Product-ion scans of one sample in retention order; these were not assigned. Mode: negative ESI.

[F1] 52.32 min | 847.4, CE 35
mz,intensity
359.2,11
487.5,100
757.0,6
811.3,36

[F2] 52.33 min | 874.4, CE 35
mz,intensity
515.9,30
712.6,37
760.3,81
769.2,35
785.0,44
793.5,32
811.4,54
830.2,61
854.1,32
856.1,100

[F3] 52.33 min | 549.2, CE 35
mz,intensity
201.4,5
325.3,6
369.2,17
385.3,7
403.5,7
413.2,5
458.7,12
503.3,100
531.4,46
548.9,5

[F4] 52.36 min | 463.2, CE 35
mz,intensity
283.3,4
301.3,100
343.2,4
373.2,6
403.1,5
417.3,5
445.3,7

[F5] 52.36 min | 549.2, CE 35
mz,intensity
369.4,46
385.5,10
393.3,7
403.4,12
445.8,8
487.4,15
500.4,7
503.3,100
505.4,11
531.3,44

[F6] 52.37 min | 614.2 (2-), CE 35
mz,intensity
332.3,8
358.3,6
452.3,31
468.4,14
478.3,100
494.4,8

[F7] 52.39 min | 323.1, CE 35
mz,intensity
100.9,26
113.0,36
143.0,23
160.9,100
179.0,13
203.1,11
221.1,16
233.1,80
277.1,19
305.1,45

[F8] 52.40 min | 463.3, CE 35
mz,intensity
301.3,100
343.3,4
373.2,9
403.2,6
417.2,7
445.4,8

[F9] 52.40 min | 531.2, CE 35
mz,intensity
425.3,73
443.4,10
459.4,14
469.4,24
487.4,100

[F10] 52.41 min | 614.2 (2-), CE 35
mz,intensity
332.2,5
342.2,8
358.2,11
452.4,26
468.2,17
478.3,100
494.4,6

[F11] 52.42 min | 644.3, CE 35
mz,intensity
358.2,10
468.3,7
482.3,79
494.2,7
508.3,100

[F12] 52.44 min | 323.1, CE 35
mz,intensity
101.0,22
112.9,33
143.0,22
161.0,100
179.0,15
203.1,16
221.1,20
233.1,79
235.1,10
305.2,44

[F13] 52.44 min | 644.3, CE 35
mz,intensity
332.3,4
358.2,14
468.4,6
482.4,85
494.3,7
508.4,100

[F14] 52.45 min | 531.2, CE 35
mz,intensity
425.4,56
443.4,7
459.4,12
469.3,22
487.4,100

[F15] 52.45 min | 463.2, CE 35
mz,intensity
301.3,100
373.1,6
403.3,5
417.2,5
445.3,10

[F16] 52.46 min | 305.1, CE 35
mz,intensity
113.0,24
143.0,55
161.0,28
179.1,23
215.0,20
233.2,24
261.0,30
269.0,21
286.4,50
287.2,100

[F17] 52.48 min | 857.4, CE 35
mz,intensity
811.3,100

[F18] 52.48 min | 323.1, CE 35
mz,intensity
100.9,17
112.9,31
143.0,23
160.9,100
178.9,15
203.1,12
220.9,20
233.0,79
277.1,17
305.2,47

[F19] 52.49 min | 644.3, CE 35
mz,intensity
332.2,7
358.2,10
372.3,4
482.3,78
494.4,12
508.3,100

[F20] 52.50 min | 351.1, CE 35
mz,intensity
173.0,31
203.2,10
305.1,100
323.1,6
333.3,9

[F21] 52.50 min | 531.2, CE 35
mz,intensity
331.4,5
425.3,74
443.5,7
459.4,13
469.4,29
485.2,5
487.4,100
513.2,5

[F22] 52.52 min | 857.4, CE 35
mz,intensity
811.3,100

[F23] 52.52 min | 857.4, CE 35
mz,intensity
811.3,100
812.3,64

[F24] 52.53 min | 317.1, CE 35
mz,intensity
274.1,10
289.2,100
299.2,8
302.2,4

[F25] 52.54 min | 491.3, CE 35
mz,intensity
185.1,7
275.3,8
293.4,24
299.0,10
311.2,100
313.4,15
329.3,59
395.0,23
445.4,7
473.4,15

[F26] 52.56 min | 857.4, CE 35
mz,intensity
811.3,100

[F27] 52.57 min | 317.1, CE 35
mz,intensity
273.2,5
274.1,10
289.1,100
299.1,7

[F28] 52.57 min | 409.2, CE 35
mz,intensity
241.1,81
242.1,43
258.1,25
271.2,15
349.3,8
364.2,12
365.3,11
379.2,100
380.2,14
391.3,9

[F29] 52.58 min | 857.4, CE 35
mz,intensity
538.4,4
799.1,4
811.2,90
812.3,100
835.5,10

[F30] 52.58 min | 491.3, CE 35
mz,intensity
185.1,11
211.3,5
275.3,9
293.2,24
311.2,100
313.4,10
329.4,42
395.0,22
445.3,7
473.4,7

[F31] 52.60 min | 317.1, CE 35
mz,intensity
274.1,9
289.2,100
299.1,6

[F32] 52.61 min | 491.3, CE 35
mz,intensity
185.1,13
253.1,4
275.2,9
293.2,25
311.2,100
313.4,9
329.2,42
395.1,22
473.4,15

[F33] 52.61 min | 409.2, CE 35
mz,intensity
241.1,84
242.2,33
258.1,22
271.2,17
288.2,8
364.5,13
365.3,9
379.2,100
380.2,11
391.2,13

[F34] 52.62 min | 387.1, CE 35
mz,intensity
179.0,6
262.9,6
341.1,100
343.1,12
359.3,5
368.6,20
369.5,17

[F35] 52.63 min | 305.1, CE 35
mz,intensity
112.9,12
127.0,12
142.9,45
160.9,12
167.0,13
179.1,13
259.1,14
261.0,13
286.2,40
287.2,100

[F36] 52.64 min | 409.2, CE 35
mz,intensity
137.0,10
241.1,100
242.1,34
258.0,24
271.2,16
349.1,11
364.3,15
365.3,12
379.2,97
380.3,9

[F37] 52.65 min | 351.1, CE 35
mz,intensity
173.0,48
305.1,100
323.3,6
333.1,19

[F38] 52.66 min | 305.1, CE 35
mz,intensity
125.0,30
143.0,41
161.0,20
179.0,18
215.0,30
245.1,17
261.0,22
275.2,18
286.2,41
287.2,100

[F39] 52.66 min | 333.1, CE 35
mz,intensity
155.1,4
271.3,5
273.1,4
287.2,100
289.3,4
314.3,10
315.3,16

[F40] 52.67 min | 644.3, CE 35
mz,intensity
332.3,6
358.3,9
359.1,6
469.3,7
482.3,58
483.3,39
494.3,7
508.3,100
509.3,74
599.1,6

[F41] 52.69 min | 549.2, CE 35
mz,intensity
369.3,17
435.0,8
453.2,5
489.3,7
501.3,6
503.4,100
504.5,10
518.2,4
530.3,4
531.4,45

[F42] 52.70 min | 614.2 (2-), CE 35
mz,intensity
332.2,9
358.2,32
452.3,77
468.2,7
478.3,100
494.3,20

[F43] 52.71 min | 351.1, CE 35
mz,intensity
173.0,36
179.0,4
305.0,100
307.0,5
323.3,8
333.3,15

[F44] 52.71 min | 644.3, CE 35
mz,intensity
332.3,6
358.3,6
468.4,8
482.3,54
483.5,22
494.4,5
508.3,100
509.4,65
626.9,5

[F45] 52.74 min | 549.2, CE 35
mz,intensity
307.3,8
369.2,22
387.4,6
403.4,5
453.2,10
503.3,100
505.1,8
529.5,5
531.3,53
532.1,6

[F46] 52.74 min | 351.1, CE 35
mz,intensity
173.0,38
305.1,100
307.1,4
323.2,9
332.8,5
333.4,14

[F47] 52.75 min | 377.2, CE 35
mz,intensity
161.0,6
179.0,6
215.1,80
333.2,6
341.1,6
359.2,100

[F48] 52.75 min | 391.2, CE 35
mz,intensity
229.1,100
271.2,5
301.1,17
331.2,22
347.3,5
373.2,8

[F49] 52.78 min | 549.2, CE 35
mz,intensity
307.3,5
369.2,16
441.4,4
503.2,100
531.1,21

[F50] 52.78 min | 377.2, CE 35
mz,intensity
161.0,5
179.0,6
197.0,5
215.2,100
216.3,5
229.2,4
317.3,5
331.2,5
341.1,5
359.2,100

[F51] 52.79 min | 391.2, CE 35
mz,intensity
229.2,100
271.2,6
301.1,22
331.1,32
345.2,4
361.1,5
373.2,9

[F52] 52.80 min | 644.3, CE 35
mz,intensity
372.2,5
468.4,7
469.4,4
482.3,24
483.3,17
508.3,100
509.3,67

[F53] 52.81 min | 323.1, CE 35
mz,intensity
100.9,23
113.0,33
142.9,28
160.9,100
179.0,15
203.1,13
221.0,25
233.0,95
277.1,16
305.2,52

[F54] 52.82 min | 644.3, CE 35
mz,intensity
468.2,8
482.3,22
508.3,100

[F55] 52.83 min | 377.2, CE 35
mz,intensity
161.0,5
179.0,9
197.2,4
215.2,77
257.1,4
317.2,4
341.2,7
359.2,100

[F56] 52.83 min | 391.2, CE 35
mz,intensity
229.1,100
271.1,5
301.2,13
331.2,33
347.1,4
355.2,6
373.3,5

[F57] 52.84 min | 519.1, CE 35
mz,intensity
299.1,19
314.2,19
315.1,67
443.3,5
459.2,100

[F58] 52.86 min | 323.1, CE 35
mz,intensity
100.9,21
113.0,39
142.9,28
161.0,100
179.0,18
203.1,12
221.0,15
233.0,83
277.1,17
305.1,49

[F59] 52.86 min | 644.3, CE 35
mz,intensity
332.3,4
468.4,6
482.3,20
508.3,100

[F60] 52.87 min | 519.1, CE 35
mz,intensity
299.1,28
313.9,20
315.1,59
399.2,4
443.4,6
459.1,100
501.0,4

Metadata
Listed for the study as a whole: food metagenome, blank sample
Instrument: LTQ-FT (Thermo Fisher Scientific)
Run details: organism: food metagenome; food: Honey
Dataset: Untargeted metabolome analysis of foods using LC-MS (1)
